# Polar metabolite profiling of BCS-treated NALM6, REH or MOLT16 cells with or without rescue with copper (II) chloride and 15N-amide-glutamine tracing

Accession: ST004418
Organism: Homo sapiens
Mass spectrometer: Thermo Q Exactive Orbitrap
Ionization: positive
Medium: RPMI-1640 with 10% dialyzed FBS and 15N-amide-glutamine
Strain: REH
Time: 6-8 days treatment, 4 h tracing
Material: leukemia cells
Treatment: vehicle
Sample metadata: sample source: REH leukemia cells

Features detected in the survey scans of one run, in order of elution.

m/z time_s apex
793.552 109 4.9e5
724.548 109 4.4e5
754.565 109 4.0e5
443.040 109 3.7e5
466.175 109 3.2e5
802.663 109 2.9e5
184.070 109 2.6e5
81.506 109 2.6e5
678.501 109 2.5e5
760.650 109 2.5e5
336.325 109 2.4e5
172.108 109 2.2e5
78.503 109 2.0e5
125.000 109 1.9e5
90.514 109 1.7e5
81.729 109 1.6e5
730.569 109 1.6e5
745.555 110 5.7e5
352.320 110 3.7e5
741.524 110 2.5e5
733.588 110 2.4e5
254.095 110 2.2e5
866.654 110 2.1e5
256.850 112 4.4e5
282.126 112 3.9e5
295.189 112 3.0e5
576.410 112 2.7e5
270.090 112 2.6e5
298.121 112 2.6e5
460.328 112 2.3e5
825.616 112 1.9e5
105.033 113 4.0e5
327.007 113 3.8e5
369.350 113 3.2e5
111.067 113 2.2e5
446.992 113 1.8e5
701.552 115 7.1e5
813.678 115 6.6e5
421.316 115 6.0e5
118.065 115 5.9e5
797.583 115 5.2e5
771.565 115 3.6e5
90.066 115 3.6e5
675.538 115 3.4e5
81.618 115 3.3e5
87.175 115 2.6e5
83.067 115 2.6e5
764.593 115 2.6e5
742.571 115 2.6e5
78.174 115 2.4e5
89.953 115 2.3e5
356.242 115 2.2e5
392.253 115 2.2e5
221.117 115 2.1e5
648.626 115 2.1e5
90.177 115 1.9e5
84.396 115 1.8e5
401.206 115 1.7e5
343.152 116 8.4e5
470.068 116 5.7e5
309.226 116 2.4e5
799.598 116 2.4e5
811.664 116 2.3e5
689.554 116 2.0e5
388.301 116 1.9e5
388.210 116 1.8e5
449.348 116 1.7e5
523.359 116 1.6e5
329.004 118 3.0e5
179.129 118 1.8e5
313.142 118 1.3e5
124.092 119 5.8e5
124.082 119 5.3e5
362.758 119 2.0e5
135.067 119 1.8e5
170.097 119 1.6e5
123.075 119 1.4e5
219.135 119 1.3e5
522.356 121 6.1e5
525.375 121 4.2e5
475.012 121 2.6e5
544.341 121 2.5e5
760.506 121 2.5e5
242.175 121 1.9e5
758.593 121 1.8e5
188.093 121 1.5e5
205.159 124 1.6e5
176.071 125 8.0e5
264.078 125 7.4e5
251.185 125 4.9e5
810.675 125 3.3e5
266.075 125 2.7e5
163.133 125 2.3e5
378.986 125 2.1e5
211.097 125 2.0e5
972.729 125 1.8e5
192.139 125 1.7e5
393.158 125 1.7e5
357.087 125 1.2e5
740.554 125 1.2e5
356.013 125 1.1e5
380.164 127 3.1e5
373.174 127 1.9e5
217.107 127 1.7e5
123.100 127 1.6e5
256.263 127 1.6e5
811.665 127 1.4e5
214.180 128 3.1e5
76.039 128 2.9e5
432.279 128 2.3e5
302.243 128 2.2e5
216.196 128 2.1e5
520.334 128 1.7e5
237.169 128 1.6e5
163.148 128 1.6e5
154.134 128 1.6e5
208.170 128 1.4e5
482.360 128 1.4e5
167.107 128 1.3e5
309.125 130 3.4e5
209.154 130 2.2e5
180.175 130 1.5e5
310.110 130 1.4e5
476.306 131 1.8e5
781.588 131 1.5e5
222.135 131 1.2e5
198.186 134 3.1e5
193.159 134 1.8e5
150.027 134 1.3e5
212.165 135 5.5e5
344.226 135 3.9e5
388.253 135 2.9e5
229.199 135 2.7e5
230.175 135 2.4e5
358.367 135 2.1e5
164.082 135 1.9e5
343.294 135 1.7e5
212.114 135 1.7e5
178.098 135 1.7e5
199.119 135 1.7e5
175.148 135 1.4e5
146.093 135 1.4e5
233.114 135 1.2e5
327.200 135 1.2e5
178.123 137 5.5e5
170.093 137 4.2e5
124.051 137 3.9e5
193.109 137 3.6e5
131.082 137 3.2e5
206.104 137 2.9e5
191.093 137 2.7e5
209.104 137 2.3e5
168.077 137 2.2e5
213.099 137 2.2e5
154.061 137 2.1e5
184.108 137 2.1e5
223.119 137 2.0e5
193.144 137 2.0e5
236.114 137 1.9e5
218.104 137 1.9e5
211.119 137 1.9e5
150.066 137 1.8e5
207.124 137 1.8e5
172.108 137 1.7e5
188.093 137 1.6e5
224.114 137 1.6e5
141.103 137 1.5e5
182.104 137 1.5e5
181.072 137 1.5e5
210.099 137 1.5e5
222.099 137 1.4e5
124.092 138 3.9e5
283.174 138 3.4e5
157.109 138 1.2e5
155.107 138 1.1e5
157.136 140 6.5e5
427.094 140 1.4e5
300.200 141 4.6e5
222.032 143 4.3e5
142.123 143 1.8e5
377.165 143 1.8e5
300.288 143 1.7e5
219.057 143 1.3e5
855.566 143 1.2e5
256.175 144 4.6e5
445.051 144 3.7e5
196.097 144 2.1e5
224.029 144 1.4e5
84.044 144 1.2e5
760.506 144 1.1e5
156.139 144 1.1e5
151.087 144 1.0e5
235.130 144 9.9e4
137.071 146 5.6e5
198.149 146 3.1e5
172.133 146 2.9e5
365.008 146 1.7e5
174.149 146 1.3e5
128.071 146 1.2e5
393.159 146 1.2e5
238.082 146 1.1e5
212.150 147 3.3e5
972.729 147 1.5e5
799.634 147 1.4e5
120.056 147 1.0e5
191.129 147 8.6e4
114.092 149 5.2e5
124.083 149 3.7e5
147.092 149 1.7e5
234.134 149 1.4e5
313.142 149 1.2e5
104.090 149 9.7e4
121.076 150 1.3e5
154.134 150 1.3e5
168.085 152 2.9e5
100.051 152 1.3e5
208.016 153 2.3e5
135.102 153 9.0e4
154.117 155 9.9e4
124.083 156 3.7e5
126.094 156 1.2e5
169.086 156 8.6e4
149.071 158 3.5e5
124.092 158 3.1e5
194.081 158 1.7e5
290.240 158 8.7e4
431.035 159 3.2e5
294.053 159 2.6e5
446.992 159 1.1e5
96.056 159 9.3e4
357.087 159 9.1e4
742.570 159 7.3e4
138.092 161 2.1e5
366.074 161 1.7e5
217.107 161 8.0e4
168.123 162 2.4e5
157.109 162 1.2e5
236.114 162 1.1e5
157.072 162 8.8e4
136.100 164 1.2e5
298.096 164 1.2e5
393.158 164 8.5e4
89.060 165 1.0e5
300.090 165 9.8e4
268.960 167 1.8e5
199.145 167 1.1e5
88.022 167 9.7e4
120.056 167 9.7e4
208.170 167 9.5e4
234.077 168 1.1e5
247.088 168 9.3e4
208.155 170 1.4e5
760.608 170 1.2e5
242.175 170 9.0e4
240.152 170 7.0e4
100.076 171 1.4e5
219.057 171 1.1e5
355.004 173 1.3e5
152.101 173 7.8e4
97.064 174 9.6e4
102.128 174 8.5e4
192.069 174 7.1e4
212.056 176 8.3e5
196.017 176 1.4e5
276.195 176 7.9e4
172.142 176 7.9e4
417.020 177 6.6e5
134.081 177 1.7e5
355.062 177 1.5e5
475.074 177 1.1e5
128.107 177 1.0e5
101.107 177 1.0e5
248.077 177 9.8e4
72.044 177 8.8e4
138.086 177 8.2e4
169.072 179 1.8e5
186.088 179 1.8e5
173.201 179 1.6e5
211.119 179 1.5e5
139.062 179 1.5e5
157.097 179 1.4e5
223.119 179 1.4e5
199.083 179 1.4e5
169.097 179 1.4e5
164.067 179 1.4e5
210.099 179 1.3e5
181.072 179 1.3e5
173.104 179 1.3e5
174.088 179 1.2e5
157.072 179 1.2e5
205.109 179 1.2e5
232.119 179 1.2e5
180.077 179 1.2e5
198.099 179 1.2e5
132.077 179 1.2e5
136.051 179 1.1e5
290.240 179 1.0e5
227.066 179 9.7e4
198.088 179 9.6e4
114.055 179 9.3e4
201.099 179 8.7e4
187.083 179 8.6e4
247.130 179 8.6e4
180.113 179 8.5e4
133.086 179 8.2e4
233.114 179 7.8e4
142.087 179 6.9e4
170.118 180 1.9e5
90.055 180 1.2e5
234.134 180 8.0e4
119.082 181 6.4e5
124.083 181 3.5e5
86.084 181 3.2e5
271.092 181 2.7e5
470.068 181 2.4e5
102.055 181 2.2e5
444.379 181 1.9e5
418.023 181 1.4e5
104.090 181 1.1e5
126.094 181 9.5e4
506.257 181 7.9e4
218.103 183 1.2e5
188.129 183 9.2e4
180.096 183 8.5e4
161.165 183 8.3e4
128.143 183 7.9e4
111.079 183 7.3e4
130.087 184 3.1e5
332.330 184 1.4e5
123.041 184 1.2e5
202.181 184 1.1e5
177.077 184 9.7e4
113.090 184 9.4e4
112.076 184 7.9e4
304.299 186 4.1e5
232.081 186 2.1e5
771.566 186 8.1e4
132.066 187 1.5e5
102.074 187 1.1e5
160.072 187 9.2e4
148.097 187 8.6e4
231.135 187 7.3e4
313.102 189 4.8e5
124.093 189 1.2e5
193.159 189 7.7e4
303.070 193 1.2e5
133.061 193 1.2e5
175.090 193 8.1e4
147.077 195 1.2e5
91.050 195 1.2e5
164.144 195 9.5e4
681.478 195 8.7e4
217.070 196 1.1e5
722.507 196 9.2e4
103.050 196 9.0e4
194.118 196 7.5e4
498.880 198 2.5e5
316.065 198 2.3e5
336.325 198 7.4e4
207.074 201 9.9e4
482.905 202 4.9e5
116.071 202 9.8e4
297.133 202 9.1e4
243.112 204 1.9e5
222.097 204 1.7e5
277.218 204 1.6e5
472.915 204 1.2e5
139.123 204 1.1e5
693.557 204 8.8e4
288.070 204 7.9e4
290.086 205 2.2e5
84.509 205 1.7e5
283.174 205 8.6e4
181.145 205 8.0e4
139.050 207 6.2e5
218.066 207 3.7e5
152.071 207 3.5e5
123.075 207 1.3e5
433.330 207 1.3e5
214.071 207 1.2e5
480.948 207 1.2e5
188.093 207 1.2e5
219.135 207 1.2e5
154.117 207 1.0e5
189.114 207 9.3e4
302.105 207 9.3e4
502.244 207 8.2e4
233.151 207 7.9e4
191.129 207 7.6e4
474.009 208 6.6e5
142.050 208 3.6e5
124.082 208 2.8e5
100.039 208 2.3e5
912.844 208 1.5e5
310.110 208 1.3e5
900.856 208 9.5e4
164.101 208 8.4e4
108.056 208 7.6e4
121.040 210 4.9e5
905.891 210 4.1e5
